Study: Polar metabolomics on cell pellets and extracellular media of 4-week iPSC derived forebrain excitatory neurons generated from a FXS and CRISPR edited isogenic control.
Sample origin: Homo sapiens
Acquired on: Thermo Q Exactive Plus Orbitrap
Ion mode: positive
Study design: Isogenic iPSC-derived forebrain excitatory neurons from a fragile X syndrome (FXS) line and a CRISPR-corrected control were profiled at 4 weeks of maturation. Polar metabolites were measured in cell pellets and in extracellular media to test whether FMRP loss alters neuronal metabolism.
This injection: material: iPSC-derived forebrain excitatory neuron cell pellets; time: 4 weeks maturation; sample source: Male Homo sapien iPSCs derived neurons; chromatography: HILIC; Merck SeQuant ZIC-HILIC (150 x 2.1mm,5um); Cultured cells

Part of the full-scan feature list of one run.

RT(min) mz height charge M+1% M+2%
6.54 294.130 6.0e5 - - -
6.54 194.118 4.4e5 - - -
6.54 74.079 4.0e5 - - -
6.54 600.283 3.9e5 - - -
6.57 71.063 6.5e5 - - -
6.57 263.146 3.5e5 - - -
6.59 369.169 9.9e5 - - -
6.59 98.060 8.7e5 - - -
6.59 434.177 3.2e5 - - -
6.59 499.207 3.0e5 - - -
6.61 182.093 4.0e5 - - -
6.61 194.048 4.0e5 - - -
6.61 484.232 3.1e5 - - -
6.66 119.049 8.0e5 - - -
6.66 128.071 5.9e5 - - -
6.68 133.105 3.7e5 - - -
6.68 95.050 2.7e5 - - -
6.71 123.044 9.9e5 - - -
6.71 147.044 5.6e5 - - -
6.71 241.155 2.8e5 - - -
6.73 226.045 1.0e6 - - -
6.76 91.055 3.9e5 - - -
6.78 79.022 8.7e5 - - -
6.78 109.076 2.8e5 - - -
6.78 137.082 2.2e5 - - -
6.78 201.061 2.0e5 - - -
6.78 251.185 2.0e5 - - -
6.78 220.093 1.7e5 - - -
6.78 273.090 1.4e5 - - -
6.80 240.095 3.0e5 - - -
6.80 218.114 2.4e5 - - -
6.80 136.112 1.5e5 - - -
6.80 163.098 1.3e5 - - -
6.80 223.108 1.1e5 - - -
6.80 242.019 9.3e4 - - -
6.83 143.082 3.9e5 - - -
6.83 277.083 1.6e5 - - -
6.83 138.066 1.2e5 - - -
6.83 91.095 9.0e4 - - -
6.83 169.097 7.7e4 - - -
6.85 162.104 6.4e5 - - -
6.85 112.087 5.3e5 - - -
6.85 122.072 3.2e5 - - -
6.85 140.082 3.0e5 - - -
6.85 202.180 2.8e5 - - -
6.85 200.027 2.5e5 - - -
6.85 84.081 2.4e5 - - -
6.85 101.071 1.9e5 - - -
6.85 229.155 1.7e5 - - -
6.85 112.051 1.7e5 - - -
6.85 151.097 1.5e5 - - -
6.85 105.045 1.5e5 - - -
6.85 158.165 1.4e5 - - -
6.85 183.149 1.4e5 - - -
6.85 204.123 7.7e4 - - -
6.85 163.133 7.5e4 - - -
6.87 95.061 5.1e5 - - -
6.87 127.087 4.2e5 - - -
6.87 146.154 2.9e5 - - -
6.87 153.139 2.9e5 - - -
6.87 131.163 2.2e5 - - -
6.87 107.061 2.0e5 - - -
6.87 152.082 1.5e5 - - -
6.87 183.161 1.3e5 - - -
6.87 155.082 1.3e5 - - -
6.87 182.165 1.3e5 - - -
6.87 128.082 1.2e5 - - -
6.87 278.248 1.2e5 - - -
6.87 239.149 1.1e5 - - -
6.87 99.092 1.1e5 - - -
6.87 248.027 1.0e5 - - -
6.87 219.059 9.8e4 - - -
6.87 159.150 9.0e4 - - -
6.87 179.093 8.4e4 - - -
6.87 168.102 6.6e4 - - -
6.90 88.022 1.8e5 - - -
6.90 125.108 1.8e5 - - -
6.90 109.102 1.2e5 - - -
6.90 89.072 1.1e5 - - -
6.90 138.103 9.4e4 - - -
6.90 154.991 7.8e4 - - -
6.90 184.133 7.0e4 - - -
6.90 271.143 6.0e4 - - -
6.92 115.123 1.1e6 - - -
6.92 144.982 6.3e5 - - -
6.92 164.067 5.7e5 - - -
6.92 166.065 1.3e5 - - -
6.92 157.134 1.3e5 - - -
6.92 162.130 1.2e5 - - -
6.92 340.260 8.8e4 - - -
6.92 218.025 7.7e4 - - -
6.92 259.190 7.6e4 - - -
6.92 269.039 7.5e4 - - -
6.92 170.081 6.5e4 - - -
6.92 708.511 6.5e4 - - -
6.92 161.093 5.5e4 - - -
6.95 162.127 3.5e5 - - -
6.95 162.098 3.1e5 - - -
6.95 162.045 1.8e5 - - -
6.95 227.176 1.8e5 - - -
6.95 333.169 1.2e5 - - -
6.95 187.144 7.7e4 - - -
6.95 168.066 6.0e4 - - -
6.95 81.018 5.7e4 - - -
6.97 128.954 9.0e5 - - -
6.97 131.118 7.4e5 - - -
6.97 102.128 6.1e5 - - -
6.97 178.123 3.1e5 - - -
6.97 146.980 3.0e5 - - -
6.97 146.165 2.7e5 - - -
6.97 186.944 1.1e5 - - -
6.97 122.007 1.1e5 - - -
6.97 343.190 9.8e4 - - -
6.97 237.196 9.6e4 - - -
6.97 198.128 7.1e4 - - -
6.99 123.041 8.2e5 1 7 15
6.99 102.092 4.9e5 - - -
6.99 101.108 3.0e5 - - -
6.99 89.108 2.6e5 - - -
6.99 144.928 2.5e5 - - -
6.99 130.123 1.1e5 - - -
6.99 122.097 1.1e5 - - -
6.99 82.066 8.2e4 - - -
6.99 100.040 7.8e4 - - -
6.99 138.055 7.4e4 - - -
6.99 206.067 6.9e4 - - -
6.99 201.160 6.1e4 - - -
6.99 165.102 6.0e4 - - -
6.99 152.107 4.6e4 - - -
7.02 139.018 5.2e5 - - -
7.02 163.110 4.9e5 - - -
7.02 416.373 2.5e5 - - -
7.02 103.039 2.3e5 - - -
7.02 97.992 1.4e5 - - -
7.02 168.138 1.1e5 - - -
7.02 179.154 9.5e4 - - -
7.02 114.128 8.7e4 - - -
7.02 284.331 7.3e4 - - -
7.02 131.082 6.6e4 - - -
7.02 371.113 6.6e4 - - -
7.02 274.187 6.4e4 - - -
7.02 166.046 5.2e4 - - -
7.02 304.150 4.2e4 - - -
7.02 135.067 4.1e4 - - -
7.04 162.107 9.1e5 - - -
7.04 136.087 2.3e5 - - -
7.04 172.133 2.3e5 - - -
7.04 162.132 2.1e5 - - -
7.04 428.276 1.6e5 - - -
7.04 248.124 9.6e4 - - -
7.04 113.110 7.6e4 - - -
7.04 165.068 7.2e4 - - -
7.04 234.185 7.1e4 - - -
7.04 115.070 6.3e4 - - -
7.04 276.066 5.7e4 - - -
7.04 560.471 5.6e4 - - -
7.04 81.071 5.4e4 - - -
7.07 99.056 2.4e5 - - -
7.07 372.319 1.9e5 - - -
7.07 150.128 1.4e5 - - -
7.07 339.264 1.1e5 - - -
7.07 205.097 8.5e4 - - -
7.07 112.040 6.4e4 - - -
7.07 178.108 5.7e4 - - -
7.07 286.310 4.9e4 - - -
7.09 80.948 3.5e5 - - -
7.09 176.092 2.2e5 - - -
7.09 82.946 1.5e5 - - -
7.09 160.097 9.6e4 - - -
7.09 96.922 8.7e4 - - -
7.09 292.036 6.8e4 - - -
7.09 103.087 6.4e4 - - -
7.09 155.107 6.4e4 - - -
7.09 283.122 5.9e4 - - -
7.09 160.133 5.4e4 - - -
7.11 213.124 4.4e5 - - -
7.11 385.129 2.9e5 - - -
7.11 137.071 9.9e4 - - -
7.11 186.160 8.4e4 - - -
7.11 153.077 6.7e4 - - -
7.11 324.217 5.1e4 - - -
7.11 269.111 4.5e4 - - -
7.14 276.196 9.5e5 1 19 -
7.14 136.062 4.5e5 - - -
7.14 188.035 4.5e5 - - -
7.14 244.129 3.8e5 - - -
7.14 277.090 2.4e5 - - -
7.14 284.197 2.0e5 - - -
7.14 210.017 2.0e5 - - -
7.14 252.144 1.7e5 - - -
7.14 206.139 1.4e5 - - -
7.14 112.076 1.3e5 - - -
7.14 199.092 1.2e5 - - -
7.14 220.133 1.1e5 - - -
7.14 146.093 8.6e4 - - -
7.14 134.118 7.9e4 - - -
7.14 172.170 7.6e4 - - -
7.14 149.018 7.1e4 - - -
7.14 184.030 6.8e4 - - -
7.14 198.113 6.5e4 - - -
7.14 140.107 5.7e4 - - -
7.16 124.087 5.4e5 - - -
7.16 247.129 5.3e5 1 13 -
7.16 267.174 4.8e5 1 17 -
7.16 291.022 1.6e5 - - -
7.16 186.149 6.9e4 - - -
7.16 171.070 6.8e4 - - -
7.16 75.027 5.6e4 - - -
7.16 122.060 4.2e4 - - -
7.16 171.077 4.2e4 - - -
7.16 127.062 4.1e4 - - -
7.19 205.068 5.8e5 - - -
7.19 114.055 4.9e5 - - -
7.19 149.027 4.8e5 - - -
7.19 203.103 2.9e5 - - -
7.19 269.040 2.5e5 - - -
7.19 300.165 2.3e5 - - -
7.19 101.017 1.7e5 - - -
7.19 116.144 1.4e5 - - -
7.19 219.098 1.1e5 - - -
7.19 388.342 1.1e5 - - -
7.19 126.896 1.1e5 - - -
7.19 74.024 1.0e5 - - -
7.19 175.108 7.8e4 - - -
7.19 137.108 5.0e4 - - -
7.19 284.961 4.9e4 - - -
7.19 141.007 4.7e4 - - -
7.19 159.100 4.1e4 - - -
7.19 200.165 3.8e4 - - -
7.21 127.050 2.6e5 - - -
7.21 218.102 1.5e5 - - -
7.21 182.033 1.3e5 - - -
7.21 309.042 1.1e5 - - -
7.21 202.071 1.0e5 - - -
7.21 124.898 8.5e4 - - -
7.21 180.087 8.0e4 - - -
7.21 332.118 7.3e4 - - -
7.21 227.103 6.5e4 - - -
7.21 154.134 5.5e4 - - -
7.21 121.975 5.2e4 - - -
7.21 212.128 4.0e4 - - -
7.21 105.070 3.9e4 - - -
7.21 166.123 3.7e4 - - -
7.23 98.985 1.6e5 - - -
7.23 287.060 1.2e5 - - -
7.23 140.011 1.1e5 - - -
7.23 173.021 1.1e5 - - -
7.23 292.116 9.1e4 - - -
7.23 143.045 7.3e4 - - -
7.23 164.082 6.5e4 - - -
7.26 276.144 5.1e5 1 19 -
7.26 294.118 3.7e5 - - -
7.26 304.087 1.7e5 - - -
7.26 188.071 9.8e4 - - -
7.26 272.134 5.9e4 - - -
7.26 209.139 5.3e4 - - -
7.26 192.087 4.7e4 - - -
7.28 169.080 3.9e5 - - -
7.28 167.154 2.4e5 - - -
7.28 384.150 7.3e4 - - -
7.28 222.098 7.3e4 - - -
7.28 240.109 6.3e4 - - -
7.28 184.133 5.6e4 - - -
7.28 99.045 5.3e4 - - -
7.28 536.166 4.0e4 - - -
7.31 262.129 8.6e5 1 13 -
7.31 308.091 2.4e5 - - -
7.31 147.065 1.1e5 - - -
7.31 382.064 6.1e4 - - -
7.31 610.184 5.3e4 - - -
7.31 251.070 5.0e4 - - -
7.33 102.055 3.0e5 - - -
7.33 200.008 9.3e4 - - -
7.35 158.154 9.6e5 1 11 -
7.35 136.022 1.9e5 - - -
7.35 194.010 1.1e5 - - -
7.35 79.229 1.1e5 - - -
7.35 79.451 8.5e4 - - -
7.35 198.965 4.7e4 - - -
7.38 660.064 1.7e5 - - -
7.38 322.107 6.9e4 - - -
7.38 79.673 5.4e4 - - -
7.40 179.041 7.1e5 - - -
7.40 442.060 4.0e5 - - -
7.40 181.038 2.7e5 - - -
7.40 552.060 2.4e5 - - -
7.40 721.056 1.8e5 - - -
7.40 138.055 1.4e5 - - -
7.40 603.066 1.1e5 - - -
7.40 232.043 1.0e5 - - -
7.40 196.007 6.9e4 - - -
7.40 341.045 5.9e4 - - -
7.40 78.785 5.0e4 - - -
7.43 336.053 9.6e5 - - -
7.43 501.054 9.1e5 - - -
7.43 448.051 8.8e5 - - -
7.43 285.047 8.7e5 - - -
7.43 497.060 8.5e5 - - -
7.43 177.044 7.4e5 - - -
7.43 342.044 6.4e5 - - -
7.43 391.054 6.0e5 - - -
7.43 393.051 5.7e5 - - -
7.43 287.044 5.2e5 - - -
7.43 283.050 5.1e5 - - -
7.43 503.051 4.5e5 - - -
7.43 395.048 3.6e5 - - -
7.43 450.048 3.5e5 - - -
7.43 495.063 3.1e5 - - -
7.43 389.057 2.8e5 - - -
7.43 707.076 2.7e5 - - -
7.43 198.011 2.4e5 - - -
7.43 605.064 2.1e5 - - -
7.43 607.060 2.1e5 - - -
7.43 554.057 1.8e5 - - -
7.43 289.041 1.8e5 - - -
7.43 658.067 1.7e5 - - -
7.43 212.087 1.7e5 - - -
7.43 344.041 1.7e5 - - -
7.43 129.055 1.5e5 - - -
7.43 553.059 1.5e5 - - -
7.43 505.048 1.4e5 - - -
7.43 165.076 1.4e5 - - -
7.43 609.057 1.3e5 - - -
7.43 662.061 1.2e5 - - -
7.43 550.063 1.2e5 - - -
7.43 79.007 1.2e5 - - -
7.43 551.062 1.1e5 - - -
7.43 397.045 1.1e5 - - -
7.43 452.045 1.0e5 - - -
7.43 339.048 9.5e4 - - -
7.43 556.055 8.2e4 - - -
7.43 83.050 7.7e4 - - -
7.43 188.129 5.7e4 - - -
7.43 212.082 5.5e4 - - -
7.43 234.041 5.4e4 - - -
7.43 113.035 3.5e4 - - -
7.45 239.139 6.5e5 - - -
7.45 347.094 2.7e5 - - -
7.45 183.087 2.5e5 - - -
7.45 130.050 2.2e5 - - -
7.45 156.984 1.7e5 - - -
7.45 401.159 1.4e5 - - -
7.45 204.087 1.3e5 - - -
7.45 111.044 1.2e5 - - -
7.45 656.069 1.1e5 - - -
7.45 158.118 1.0e5 - - -
7.45 163.133 8.2e4 - - -
7.45 140.126 6.3e4 - - -
7.45 264.108 5.3e4 - - -
7.45 186.088 4.5e4 - - -
7.47 292.103 7.7e5 - - -
7.47 282.118 1.8e5 - - -
7.47 156.138 9.6e4 - - -
7.47 181.097 7.3e4 - - -
7.50 180.003 1.9e5 - - -
7.50 355.171 1.7e5 - - -
7.50 87.100 1.7e5 - - -
7.50 231.098 1.4e5 - - -
7.50 203.049 1.3e5 - - -
7.50 204.098 7.9e4 - - -
7.50 95.086 6.8e4 - - -
7.50 140.071 5.5e4 - - -
7.52 239.106 1.1e6 - - -
7.52 440.061 6.3e5 - - -
7.52 120.081 5.1e5 - - -
7.52 305.070 4.4e5 - - -
7.52 403.133 2.4e5 - - -
7.52 260.072 2.2e5 - - -
7.52 210.197 2.2e5 - - -
7.52 582.273 2.1e5 - - -
7.52 213.094 1.8e5 - - -
7.52 174.087 1.7e5 - - -
7.52 139.050 1.2e5 - - -
7.52 300.645 1.2e5 - - -
7.52 159.077 1.2e5 - - -
7.52 216.087 1.1e5 - - -
7.52 115.095 9.4e4 - - -
7.52 76.076 9.1e4 - - -
7.55 332.095 8.6e5 - - -
7.55 250.051 8.2e5 - - -
7.55 361.087 6.3e5 - - -
7.55 115.087 4.1e5 - - -
7.55 184.181 3.5e5 - - -
7.55 229.119 3.2e5 - - -
7.55 247.140 3.0e5 - - -
7.55 354.077 2.9e5 - - -
7.55 267.174 2.9e5 - - -
7.55 126.055 2.5e5 - - -
7.55 283.075 2.1e5 - - -
7.55 421.132 2.1e5 - - -
7.55 402.133 1.9e5 - - -
7.55 378.177 1.9e5 - - -
7.55 228.232 1.4e5 - - -
7.55 162.076 1.3e5 - - -
7.55 185.092 1.0e5 - - -
7.57 198.043 4.7e5 - - -
7.57 365.105 4.6e5 - - -
7.57 100.076 3.6e5 - - -
7.57 258.132 3.3e5 - - -
7.57 399.138 3.2e5 - - -
